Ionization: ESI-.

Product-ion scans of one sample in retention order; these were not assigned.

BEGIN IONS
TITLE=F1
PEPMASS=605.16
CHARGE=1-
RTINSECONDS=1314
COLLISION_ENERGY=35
218.90 100
219.94 4
345.28 2
380.14 2
385.08 6
447.79 2
537.89 3
545.01 2
557.81 4
558.85 10
561.90 4
586.11 3
587.29 2
588.10 3
END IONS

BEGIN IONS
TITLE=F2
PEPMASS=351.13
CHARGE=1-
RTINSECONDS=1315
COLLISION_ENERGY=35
113.01 8
175.00 7
209.10 13
231.03 11
249.01 100
250.11 8
291.05 4
291.89 7
292.92 43
293.88 4
294.85 6
306.00 17
307.00 4
333.02 19
END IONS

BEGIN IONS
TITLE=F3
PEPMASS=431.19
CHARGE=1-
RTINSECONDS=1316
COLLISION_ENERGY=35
130.83 2
142.95 9
161.04 5
178.91 100
179.90 5
223.16 2
224.79 49
225.88 5
265.15 3
347.82 2
361.86 2
362.93 1
385.05 15
386.10 4
END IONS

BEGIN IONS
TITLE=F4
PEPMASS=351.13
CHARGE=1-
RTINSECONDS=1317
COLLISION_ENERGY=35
112.97 9
174.93 5
209.05 8
231.04 9
249.02 100
250.09 9
290.98 5
292.16 7
292.87 33
293.97 3
294.97 4
305.06 4
305.95 9
333.02 18
END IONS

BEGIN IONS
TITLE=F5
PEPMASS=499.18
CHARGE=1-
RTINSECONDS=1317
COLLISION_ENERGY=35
173.03 27
316.99 28
361.93 28
415.26 31
415.96 69
431.03 54
431.98 29
437.32 30
442.76 100
452.28 61
453.18 66
454.03 56
454.94 34
455.94 27
END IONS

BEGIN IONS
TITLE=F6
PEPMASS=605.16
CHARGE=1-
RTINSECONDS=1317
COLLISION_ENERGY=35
218.90 100
220.04 5
385.06 16
478.04 4
522.28 2
535.77 2
536.69 4
545.08 4
557.77 9
558.85 10
559.77 4
561.62 5
567.55 4
585.63 4
END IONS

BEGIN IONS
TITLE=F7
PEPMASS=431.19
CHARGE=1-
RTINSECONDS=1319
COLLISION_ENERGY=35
142.97 8
160.98 10
178.88 100
180.00 5
224.85 46
225.90 5
347.90 6
351.13 4
363.16 5
364.05 2
384.97 29
385.96 6
386.91 2
413.06 2
END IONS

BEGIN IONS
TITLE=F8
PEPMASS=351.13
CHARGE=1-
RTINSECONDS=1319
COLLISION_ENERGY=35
112.98 9
174.83 4
209.19 5
230.94 9
249.01 100
250.01 10
266.96 3
290.99 4
291.87 4
292.85 25
294.90 4
305.22 6
306.01 7
333.08 19
END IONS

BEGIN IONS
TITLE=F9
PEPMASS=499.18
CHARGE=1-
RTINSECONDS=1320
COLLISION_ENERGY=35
173.20 25
317.03 50
365.90 15
409.93 23
415.82 43
430.88 45
431.88 31
435.66 23
442.83 100
452.56 92
453.51 37
454.16 32
479.25 17
479.86 25
END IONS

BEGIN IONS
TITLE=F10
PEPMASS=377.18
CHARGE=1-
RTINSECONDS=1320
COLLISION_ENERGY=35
268.38 3
283.85 4
288.71 3
308.66 6
309.84 4
318.97 7
320.93 6
330.82 44
331.77 24
332.75 100
333.62 19
334.81 4
341.26 4
358.78 8
END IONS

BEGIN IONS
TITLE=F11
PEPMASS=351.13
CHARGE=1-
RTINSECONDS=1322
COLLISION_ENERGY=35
101.03 4
112.99 9
209.04 4
230.93 8
248.98 100
250.01 9
267.12 4
290.98 4
291.95 4
292.84 20
305.10 5
305.98 7
333.02 16
334.14 3
END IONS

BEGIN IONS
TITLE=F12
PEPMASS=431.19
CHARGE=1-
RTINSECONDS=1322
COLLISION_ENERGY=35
142.96 6
160.98 10
178.93 100
180.01 8
225.00 52
267.25 4
347.87 27
351.05 20
352.12 5
362.91 18
363.83 7
372.88 4
384.99 54
386.00 7
END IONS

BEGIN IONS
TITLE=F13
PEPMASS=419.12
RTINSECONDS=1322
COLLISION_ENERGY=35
207.15 1
209.07 2
242.64 1
306.06 3
348.89 1
349.84 5
351.06 100
352.07 15
360.64 1
372.99 24
373.99 3
END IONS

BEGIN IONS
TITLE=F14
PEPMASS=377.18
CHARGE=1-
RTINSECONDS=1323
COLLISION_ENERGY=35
201.90 6
308.78 9
316.60 6
320.92 10
330.18 11
331.09 23
332.13 38
332.79 100
333.99 18
335.10 6
341.10 9
351.15 8
358.00 7
358.73 8
END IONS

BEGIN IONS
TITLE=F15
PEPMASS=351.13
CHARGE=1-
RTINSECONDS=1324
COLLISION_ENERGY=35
100.95 3
112.87 8
175.07 4
209.08 4
231.01 8
248.94 100
250.09 9
291.10 2
292.79 15
293.85 2
294.87 4
305.13 7
305.95 5
333.02 18
END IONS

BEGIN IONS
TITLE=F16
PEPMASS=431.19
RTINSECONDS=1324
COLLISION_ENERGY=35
143.22 9
178.96 71
206.99 14
225.01 43
267.06 10
304.21 13
347.99 21
351.09 25
352.14 15
363.01 31
385.13 100
386.09 16
387.06 13
388.01 9
END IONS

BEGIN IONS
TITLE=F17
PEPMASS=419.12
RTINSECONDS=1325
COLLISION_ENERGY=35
208.95 2
306.08 2
349.89 4
351.03 100
352.06 17
360.82 2
372.08 2
372.96 23
374.09 4
END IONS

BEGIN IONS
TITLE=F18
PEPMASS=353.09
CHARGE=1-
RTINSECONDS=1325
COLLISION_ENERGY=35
101.04 3
112.99 11
175.05 4
179.05 3
190.99 100
192.09 6
231.06 9
248.98 99
250.06 11
251.07 3
267.09 3
295.04 5
333.05 18
334.12 3
END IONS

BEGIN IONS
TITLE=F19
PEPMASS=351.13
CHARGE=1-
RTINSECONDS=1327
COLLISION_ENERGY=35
100.92 3
113.00 8
175.05 3
208.97 4
231.10 9
248.98 100
250.05 8
267.02 3
292.04 3
292.91 12
305.08 15
306.07 4
333.01 15
334.00 2
END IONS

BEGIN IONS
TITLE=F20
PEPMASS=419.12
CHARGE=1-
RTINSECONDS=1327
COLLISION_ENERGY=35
208.36 1
209.07 1
306.15 1
349.79 4
351.00 100
352.12 17
360.63 1
372.97 29
373.95 5
END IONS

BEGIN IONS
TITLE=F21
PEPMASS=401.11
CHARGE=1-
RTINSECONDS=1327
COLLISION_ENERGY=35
145.09 7
219.00 7
220.97 46
303.89 9
309.91 7
331.78 9
332.79 58
334.19 7
354.92 100
355.70 22
356.91 73
357.92 8
369.70 21
382.94 7
END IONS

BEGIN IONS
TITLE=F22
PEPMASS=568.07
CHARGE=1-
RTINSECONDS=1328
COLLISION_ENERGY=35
206.99 14
304.07 12
347.89 100
348.88 4
406.93 3
499.83 3
500.64 9
508.50 5
519.77 3
520.73 19
521.66 23
522.94 8
524.77 3
551.31 3
END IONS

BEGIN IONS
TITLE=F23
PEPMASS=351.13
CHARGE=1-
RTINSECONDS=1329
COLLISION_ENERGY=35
101.03 3
112.98 11
174.90 4
209.12 3
231.01 9
249.00 100
250.06 8
267.04 3
291.17 3
292.17 2
292.88 10
305.14 21
306.04 4
333.02 18
END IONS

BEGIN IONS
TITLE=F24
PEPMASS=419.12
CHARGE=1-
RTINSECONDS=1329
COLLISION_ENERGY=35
306.08 2
349.88 3
350.98 100
352.06 14
360.76 1
372.99 26
373.98 5
END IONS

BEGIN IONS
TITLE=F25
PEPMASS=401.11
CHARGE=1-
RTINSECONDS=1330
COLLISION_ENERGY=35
219.01 8
220.85 16
265.58 7
304.30 9
305.31 8
316.89 13
332.94 56
333.93 21
344.83 7
355.07 100
356.22 15
356.89 26
381.93 8
382.99 15
END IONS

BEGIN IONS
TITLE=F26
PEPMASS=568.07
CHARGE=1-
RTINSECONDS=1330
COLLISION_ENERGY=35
207.06 30
218.97 8
304.13 22
347.80 100
348.87 6
499.16 7
499.88 5
500.72 9
510.97 5
520.12 4
520.80 22
521.87 28
522.83 10
524.07 7
END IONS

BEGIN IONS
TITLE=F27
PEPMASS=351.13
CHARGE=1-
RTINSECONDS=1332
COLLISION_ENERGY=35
100.91 4
113.04 11
174.95 3
209.14 2
230.93 11
249.02 100
250.09 10
267.02 2
291.14 3
292.87 11
294.87 2
305.10 32
306.06 4
333.04 19
END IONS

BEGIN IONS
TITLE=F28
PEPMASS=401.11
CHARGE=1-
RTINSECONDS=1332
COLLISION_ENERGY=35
205.03 4
218.90 4
220.96 20
249.03 4
256.81 4
312.84 4
316.96 7
332.05 10
332.98 23
355.00 100
355.81 10
356.76 11
358.42 8
370.01 7
END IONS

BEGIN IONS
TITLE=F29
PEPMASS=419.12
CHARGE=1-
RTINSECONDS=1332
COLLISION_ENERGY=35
209.12 2
306.19 2
349.98 6
350.99 100
352.13 14
372.94 29
374.03 5
END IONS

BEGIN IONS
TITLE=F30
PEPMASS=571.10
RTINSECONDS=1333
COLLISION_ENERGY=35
207.02 10
304.08 17
347.81 100
348.84 11
349.84 19
351.15 93
480.89 5
501.81 6
502.95 20
503.93 9
523.63 30
524.62 21
525.60 10
526.71 6
END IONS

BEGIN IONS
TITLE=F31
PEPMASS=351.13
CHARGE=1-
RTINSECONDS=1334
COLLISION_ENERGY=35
101.11 3
112.97 11
175.02 4
209.09 4
230.92 11
248.97 100
250.05 13
291.01 3
291.90 3
292.89 13
305.11 46
306.12 8
333.09 18
334.08 3
END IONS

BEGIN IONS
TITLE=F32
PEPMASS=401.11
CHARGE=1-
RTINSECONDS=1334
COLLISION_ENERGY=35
218.76 7
220.95 12
237.79 4
242.92 4
259.59 4
290.19 5
316.91 4
331.94 8
332.87 32
334.00 10
354.94 100
357.02 14
357.69 5
383.09 5
END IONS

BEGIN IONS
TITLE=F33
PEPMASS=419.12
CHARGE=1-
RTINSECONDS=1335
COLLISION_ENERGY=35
208.94 2
306.06 2
349.78 6
351.01 100
352.16 14
372.97 33
373.95 5
374.88 1
380.01 1
400.02 1
END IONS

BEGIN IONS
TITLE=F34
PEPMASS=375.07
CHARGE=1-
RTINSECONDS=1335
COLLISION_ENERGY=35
134.97 27
157.08 6
161.06 21
178.88 100
179.99 10
191.12 20
200.94 85
201.92 7
306.12 7
328.67 15
329.72 14
330.78 36
331.70 11
357.02 10
END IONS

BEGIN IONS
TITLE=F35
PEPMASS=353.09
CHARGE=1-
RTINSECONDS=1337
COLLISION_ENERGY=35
112.99 1
179.10 4
190.97 100
192.04 8
231.08 1
248.98 14
249.95 2
306.01 3
333.11 2
END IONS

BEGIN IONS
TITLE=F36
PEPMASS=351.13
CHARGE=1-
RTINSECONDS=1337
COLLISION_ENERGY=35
101.09 3
112.91 10
175.04 4
209.02 9
231.00 10
249.04 100
250.03 10
292.05 7
293.00 27
305.13 82
306.03 11
306.98 3
333.03 21
334.16 3
END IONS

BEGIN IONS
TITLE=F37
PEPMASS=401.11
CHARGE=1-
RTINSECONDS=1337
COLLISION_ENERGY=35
220.91 15
280.16 4
309.92 4
317.02 7
331.80 4
332.91 29
342.73 6
345.07 3
353.60 3
354.99 100
356.03 12
356.81 15
365.95 3
382.66 5
END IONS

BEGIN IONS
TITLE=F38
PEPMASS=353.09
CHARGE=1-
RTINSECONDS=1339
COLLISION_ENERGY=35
179.06 4
190.96 100
192.07 7
249.01 6
END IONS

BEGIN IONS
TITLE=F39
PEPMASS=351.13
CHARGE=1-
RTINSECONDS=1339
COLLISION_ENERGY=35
112.93 8
209.02 17
231.02 9
249.03 100
250.16 9
290.96 5
291.92 10
292.89 55
293.92 4
294.98 8
305.13 81
306.04 18
307.03 6
333.02 16
END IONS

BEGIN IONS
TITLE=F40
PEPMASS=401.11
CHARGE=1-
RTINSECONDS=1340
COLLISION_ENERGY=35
220.94 12
244.07 4
332.90 19
333.81 8
341.85 2
343.84 2
345.04 3
353.93 5
355.01 100
356.10 6
357.02 4
357.80 3
370.04 5
382.73 2
END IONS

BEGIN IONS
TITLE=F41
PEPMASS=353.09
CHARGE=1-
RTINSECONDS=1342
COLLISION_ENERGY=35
178.96 4
190.96 100
192.01 8
249.03 3
END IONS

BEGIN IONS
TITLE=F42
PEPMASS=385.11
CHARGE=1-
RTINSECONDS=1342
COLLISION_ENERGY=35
164.07 2
189.94 3
205.02 43
205.97 5
222.94 100
224.03 10
246.98 47
247.93 8
264.96 14
277.04 4
295.15 10
325.01 7
347.78 9
367.06 3
END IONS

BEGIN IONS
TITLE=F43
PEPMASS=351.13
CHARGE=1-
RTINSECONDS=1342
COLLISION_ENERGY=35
112.83 10
175.05 8
208.99 29
215.01 10
231.07 8
249.00 79
250.04 10
291.81 16
292.90 100
294.89 21
305.13 74
306.03 33
306.99 9
332.89 16
END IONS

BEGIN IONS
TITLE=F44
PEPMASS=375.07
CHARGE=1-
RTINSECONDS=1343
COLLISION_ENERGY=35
134.93 37
160.90 15
178.94 100
180.05 5
191.08 21
200.99 89
202.06 10
306.13 4
306.82 4
328.69 19
329.93 19
330.83 54
331.79 10
357.02 13
END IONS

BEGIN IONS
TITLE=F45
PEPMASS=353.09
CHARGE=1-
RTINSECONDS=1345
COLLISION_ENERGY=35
178.90 4
190.94 100
191.96 7
249.08 3
294.89 2
END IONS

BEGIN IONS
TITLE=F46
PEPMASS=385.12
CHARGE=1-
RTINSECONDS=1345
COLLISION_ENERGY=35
189.95 3
204.99 43
206.11 6
223.03 100
224.03 9
247.08 48
248.06 8
265.03 14
277.11 3
294.99 12
325.06 8
347.85 9
349.00 3
366.92 4
END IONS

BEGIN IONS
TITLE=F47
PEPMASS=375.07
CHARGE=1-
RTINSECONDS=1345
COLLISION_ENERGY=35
134.06 8
135.04 27
156.98 9
161.04 26
178.99 85
190.91 17
201.03 100
307.01 8
316.81 7
328.53 20
329.67 39
330.68 93
331.86 13
357.01 15
END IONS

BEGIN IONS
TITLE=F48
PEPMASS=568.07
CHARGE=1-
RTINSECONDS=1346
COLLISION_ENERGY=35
206.94 22
218.77 6
304.02 19
322.73 5
347.88 100
432.96 4
482.73 3
489.16 3
500.04 3
500.79 11
520.03 4
520.70 11
521.66 11
522.75 7
END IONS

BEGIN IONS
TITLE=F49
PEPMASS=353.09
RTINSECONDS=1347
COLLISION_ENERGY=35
179.00 5
190.97 100
191.94 7
249.02 3
293.95 1
294.91 4
296.94 2
END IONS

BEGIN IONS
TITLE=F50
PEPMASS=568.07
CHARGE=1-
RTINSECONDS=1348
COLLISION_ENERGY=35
206.99 21
218.87 3
304.12 18
347.86 100
348.91 6
405.04 4
484.43 4
499.00 4
500.97 3
520.18 5
520.88 15
521.87 11
522.76 7
548.94 4
END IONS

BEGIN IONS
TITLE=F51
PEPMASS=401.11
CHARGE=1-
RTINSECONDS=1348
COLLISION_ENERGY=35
220.88 5
222.96 1
248.86 2
316.84 2
332.67 6
333.49 2
355.11 100
356.20 2
356.97 4
357.86 1
362.97 1
370.23 3
382.32 3
383.04 2
END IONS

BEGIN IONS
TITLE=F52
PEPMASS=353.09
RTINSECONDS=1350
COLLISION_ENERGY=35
178.95 4
190.98 100
192.07 7
248.87 5
292.92 2
293.90 6
294.95 11
295.97 1
296.98 8
306.88 2
307.79 2
309.11 2
310.05 1
310.99 3
END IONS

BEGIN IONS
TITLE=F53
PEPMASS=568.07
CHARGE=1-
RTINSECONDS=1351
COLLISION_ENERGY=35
207.06 24
303.94 19
322.83 4
347.20 5
347.82 100
348.74 5
482.97 6
498.84 7
499.78 8
500.71 5
520.33 7
521.17 9
521.99 8
522.76 9
END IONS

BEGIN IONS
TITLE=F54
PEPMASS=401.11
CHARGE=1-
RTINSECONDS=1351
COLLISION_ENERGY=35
202.98 1
219.96 2
220.86 5
316.84 1
331.70 4
332.92 13
333.90 2
342.75 1
355.03 100
356.55 7
358.02 1
358.95 2
381.87 1
382.95 2
END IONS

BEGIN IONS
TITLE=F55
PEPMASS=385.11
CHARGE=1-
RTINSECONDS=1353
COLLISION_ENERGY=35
204.96 46
205.98 5
223.02 100
224.09 7
247.02 52
264.99 24
266.03 5
295.06 24
316.80 8
325.04 19
326.81 4
347.91 32
348.91 7
366.87 4
END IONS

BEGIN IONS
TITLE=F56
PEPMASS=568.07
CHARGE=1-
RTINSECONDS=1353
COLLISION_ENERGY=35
206.88 13
304.07 13
347.82 100
349.05 3
498.72 6
499.90 6
500.76 3
508.95 8
520.94 10
521.85 15
522.76 3
523.75 4
524.91 4
550.53 3
END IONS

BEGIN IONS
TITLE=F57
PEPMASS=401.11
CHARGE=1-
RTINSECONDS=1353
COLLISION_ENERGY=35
220.90 4
222.93 2
331.92 1
332.89 5
333.77 2
355.00 100
355.87 2
356.80 2
382.83 2
END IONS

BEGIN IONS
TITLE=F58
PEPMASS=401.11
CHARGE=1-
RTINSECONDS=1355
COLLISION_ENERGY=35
218.89 2
220.87 2
223.24 1
248.93 2
331.84 4
332.83 6
333.84 1
342.84 1
354.95 100
356.12 3
357.08 4
357.80 2
368.17 1
382.77 4
END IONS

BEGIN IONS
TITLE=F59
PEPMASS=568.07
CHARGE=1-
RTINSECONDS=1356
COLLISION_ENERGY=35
206.93 12
218.80 9
304.06 18
347.80 100
390.62 3
432.74 3
499.61 3
500.58 8
510.75 4
520.63 8
521.38 3
522.00 6
522.84 4
533.16 3
END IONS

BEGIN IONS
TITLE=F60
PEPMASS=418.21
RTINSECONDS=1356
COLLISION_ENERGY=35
207.03 11
207.99 15
208.94 10
256.10 5
305.01 21
306.10 7
348.83 100
349.79 16
350.88 52
358.76 4
360.78 5
370.87 5
372.96 8
400.22 6
END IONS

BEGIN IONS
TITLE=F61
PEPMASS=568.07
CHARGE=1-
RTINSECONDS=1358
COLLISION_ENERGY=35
206.92 20
303.89 14
304.92 3
347.82 100
349.11 3
407.02 3
484.39 5
498.67 5
500.79 10
508.01 3
520.77 5
521.86 8
522.95 4
524.97 3
END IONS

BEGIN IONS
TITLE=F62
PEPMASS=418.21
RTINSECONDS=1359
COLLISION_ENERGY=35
207.01 16
208.07 21
209.01 6
256.09 7
275.57 8
305.12 22
306.11 12
348.83 100
349.85 17
350.99 71
358.65 4
371.20 6
372.97 7
400.13 9
END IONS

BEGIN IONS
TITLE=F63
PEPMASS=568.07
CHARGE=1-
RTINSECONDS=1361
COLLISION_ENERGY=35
207.01 19
218.70 5
303.94 14
347.75 100
348.88 7
432.62 2
498.75 3
499.82 4
500.72 7
508.83 7
521.80 17
523.13 5
524.38 6
548.87 3
END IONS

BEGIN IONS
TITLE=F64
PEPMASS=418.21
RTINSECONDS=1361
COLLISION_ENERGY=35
206.91 10
208.00 15
209.02 4
256.24 3
304.22 5
305.14 18
306.07 9
348.80 100
349.79 15
350.93 54
370.89 6
373.02 7
374.97 4
400.12 6
END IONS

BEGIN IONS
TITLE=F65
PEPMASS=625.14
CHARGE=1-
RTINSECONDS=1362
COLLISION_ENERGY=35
198.95 5
270.10 5
271.04 9
286.94 7
298.94 36
315.11 6
315.94 35
316.99 100
318.03 9
401.83 6
577.71 6
578.97 10
580.66 8
607.01 8
END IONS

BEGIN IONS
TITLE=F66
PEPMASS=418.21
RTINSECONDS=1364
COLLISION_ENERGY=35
207.08 12
208.12 14
208.99 3
275.94 4
304.06 5
305.02 20
306.07 4
348.83 100
349.87 13
350.83 55
358.80 4
370.95 3
372.97 6
400.36 3
END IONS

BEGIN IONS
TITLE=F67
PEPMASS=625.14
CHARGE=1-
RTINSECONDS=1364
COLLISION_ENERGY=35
242.99 6
271.16 13
299.04 31
315.03 7
315.93 26
317.01 100
318.01 14
329.05 5
358.86 9
403.16 5
577.80 8
578.79 12
579.74 9
607.14 9
END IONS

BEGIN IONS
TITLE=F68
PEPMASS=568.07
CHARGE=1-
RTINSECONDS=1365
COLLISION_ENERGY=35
206.92 19
218.82 4
304.07 10
324.67 3
347.83 100
407.14 3
498.90 5
499.81 6
500.71 6
509.14 3
521.06 3
521.77 12
523.35 4
548.65 3
END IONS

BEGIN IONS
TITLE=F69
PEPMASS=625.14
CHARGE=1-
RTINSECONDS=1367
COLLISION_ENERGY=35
226.89 5
271.15 17
299.10 20
314.94 10
315.89 32
316.88 100
318.08 11
329.11 4
359.05 4
576.94 7
577.83 9
579.00 7
582.34 4
607.06 4
END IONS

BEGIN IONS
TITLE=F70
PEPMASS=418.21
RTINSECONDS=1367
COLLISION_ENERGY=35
206.94 14
207.97 13
209.03 6
256.14 5
304.02 7
304.96 17
306.01 6
348.84 100
349.78 13
350.90 49
360.80 2
370.83 7
372.91 2
400.21 3
END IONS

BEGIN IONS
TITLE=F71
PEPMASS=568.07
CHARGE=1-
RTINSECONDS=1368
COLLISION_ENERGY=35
207.09 17
304.03 23
346.61 3
347.91 100
348.98 3
499.55 3
500.78 12
508.86 7
510.98 3
519.96 3
520.90 5
521.98 6
522.93 6
550.90 3
END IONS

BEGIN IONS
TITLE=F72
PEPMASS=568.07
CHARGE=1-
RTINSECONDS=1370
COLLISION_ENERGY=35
207.00 20
218.92 7
304.04 28
347.79 100
404.87 4
415.02 5
421.14 3
499.03 9
500.97 8
508.85 4
520.80 15
521.77 14
522.99 13
551.35 3
END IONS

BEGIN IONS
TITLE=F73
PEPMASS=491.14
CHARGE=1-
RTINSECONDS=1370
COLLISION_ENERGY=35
191.07 2
292.88 100
293.85 6
350.84 2
354.90 6
402.10 3
413.02 3
420.98 1
422.61 5
443.29 4
444.61 53
445.68 10
447.40 3
473.14 3
END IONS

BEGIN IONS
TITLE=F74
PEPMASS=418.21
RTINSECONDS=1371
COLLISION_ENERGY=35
207.06 10
208.08 16
209.10 7
303.99 5
305.03 25
306.00 11
348.81 100
350.11 21
350.90 58
358.75 4
370.89 8
372.04 4
372.98 5
400.06 4
END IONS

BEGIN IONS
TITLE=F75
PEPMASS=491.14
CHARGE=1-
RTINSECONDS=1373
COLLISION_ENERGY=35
292.90 100
294.02 13
354.75 4
402.05 1
413.04 5
421.90 2
422.73 5
443.09 1
444.01 6
444.73 40
445.43 1
446.04 6
447.03 3
447.97 2
END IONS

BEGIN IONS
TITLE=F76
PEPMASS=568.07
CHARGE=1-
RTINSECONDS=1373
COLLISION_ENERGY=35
207.05 32
304.07 22
347.92 100
348.91 4
405.20 3
416.18 4
432.48 3
499.84 4
500.88 11
511.05 4
521.07 12
521.93 12
522.90 9
524.70 6
END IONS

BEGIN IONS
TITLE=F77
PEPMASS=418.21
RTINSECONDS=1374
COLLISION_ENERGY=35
207.00 12
208.08 17
209.10 7
257.20 4
304.11 8
305.05 17
305.99 5
318.94 3
348.85 100
349.90 20
350.97 61
358.76 4
370.97 8
400.22 4
END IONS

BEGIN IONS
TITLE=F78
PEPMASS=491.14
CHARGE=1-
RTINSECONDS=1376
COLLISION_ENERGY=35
149.01 2
292.96 100
294.08 8
349.07 1
354.58 2
412.98 5
422.94 1
444.17 10
444.79 30
445.81 3
END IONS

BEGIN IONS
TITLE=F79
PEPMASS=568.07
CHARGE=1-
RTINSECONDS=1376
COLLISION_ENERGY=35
207.04 13
292.16 2
303.96 17
347.81 100
348.80 3
389.24 2
484.69 2
498.47 4
499.90 6
500.79 9
520.94 12
521.96 20
523.00 5
534.01 2
END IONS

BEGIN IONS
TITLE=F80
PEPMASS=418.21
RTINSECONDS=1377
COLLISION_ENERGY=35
206.99 10
208.07 14
209.02 6
275.91 3
304.03 3
305.12 25
306.04 6
348.90 100
349.88 9
350.89 50
358.76 3
370.91 4
373.04 4
374.92 4
END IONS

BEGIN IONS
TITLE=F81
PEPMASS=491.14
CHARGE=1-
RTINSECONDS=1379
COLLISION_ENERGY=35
148.88 1
292.93 100
294.02 7
355.09 1
413.07 5
422.74 2
423.82 2
444.03 11
444.77 31
445.76 5
END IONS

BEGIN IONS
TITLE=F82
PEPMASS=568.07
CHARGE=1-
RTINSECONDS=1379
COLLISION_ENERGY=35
207.05 11
218.83 4
303.93 17
347.87 100
348.86 3
405.11 3
498.78 5
499.85 5
500.75 6
508.92 5
510.72 4
519.80 4
521.81 12
522.69 7
END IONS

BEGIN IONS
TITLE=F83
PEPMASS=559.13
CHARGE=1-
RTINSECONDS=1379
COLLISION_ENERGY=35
302.82 23
374.96 25
380.78 31
424.67 24
479.15 27
481.05 21
490.35 45
491.43 26
500.82 22
511.83 100
512.89 76
513.70 63
514.40 29
540.86 25
END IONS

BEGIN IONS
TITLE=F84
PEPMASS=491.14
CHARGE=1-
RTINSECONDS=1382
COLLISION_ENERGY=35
148.95 1
292.92 100
294.01 7
413.03 5
413.97 1
422.81 1
444.01 7
444.74 33
445.64 5
END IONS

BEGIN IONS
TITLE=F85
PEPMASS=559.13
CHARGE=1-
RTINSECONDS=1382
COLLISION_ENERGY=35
337.79 17
378.88 21
397.27 13
404.78 18
472.12 22
490.48 68
492.12 42
500.20 28
511.69 22
512.73 100
513.88 60
514.69 22
515.40 14
541.81 16
END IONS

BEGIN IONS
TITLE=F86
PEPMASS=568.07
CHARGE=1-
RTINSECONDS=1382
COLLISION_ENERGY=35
207.04 20
219.03 5
304.04 15
347.87 100
348.75 5
484.47 4
498.29 6
499.74 5
500.80 10
508.86 6
520.75 16
521.81 13
523.89 7
549.18 6
END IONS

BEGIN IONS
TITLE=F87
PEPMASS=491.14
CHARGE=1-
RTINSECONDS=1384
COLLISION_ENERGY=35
149.08 2
292.91 100
293.96 10
328.21 1
412.99 5
422.70 4
443.80 5
444.67 38
445.88 4
446.99 1
END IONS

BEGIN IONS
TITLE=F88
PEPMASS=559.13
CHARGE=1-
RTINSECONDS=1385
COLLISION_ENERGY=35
422.73 48
446.08 16
468.07 32
488.85 17
491.09 48
496.97 20
499.88 20
500.85 45
511.62 35
512.79 100
514.35 27
515.11 16
540.79 20
558.76 16
END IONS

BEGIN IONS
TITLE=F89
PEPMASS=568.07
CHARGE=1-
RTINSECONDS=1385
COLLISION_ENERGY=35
206.97 24
218.95 5
304.10 19
347.84 100
348.62 3
482.47 5
498.49 5
500.93 12
509.13 3
520.53 7
521.79 14
522.82 5
523.73 5
524.74 4
END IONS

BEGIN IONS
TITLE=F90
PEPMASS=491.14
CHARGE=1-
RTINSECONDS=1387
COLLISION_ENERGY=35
191.02 1
292.98 100
294.00 9
401.89 1
413.07 6
422.67 5
444.19 15
444.79 34
445.94 6
447.11 1
473.33 1
END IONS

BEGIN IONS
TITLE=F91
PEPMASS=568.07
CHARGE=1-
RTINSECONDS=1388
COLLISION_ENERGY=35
207.03 16
218.96 3
304.18 14
347.78 100
405.10 3
478.81 3
499.02 4
500.80 10
508.70 3
521.51 15
522.69 6
524.38 3
537.29 5
540.35 3
END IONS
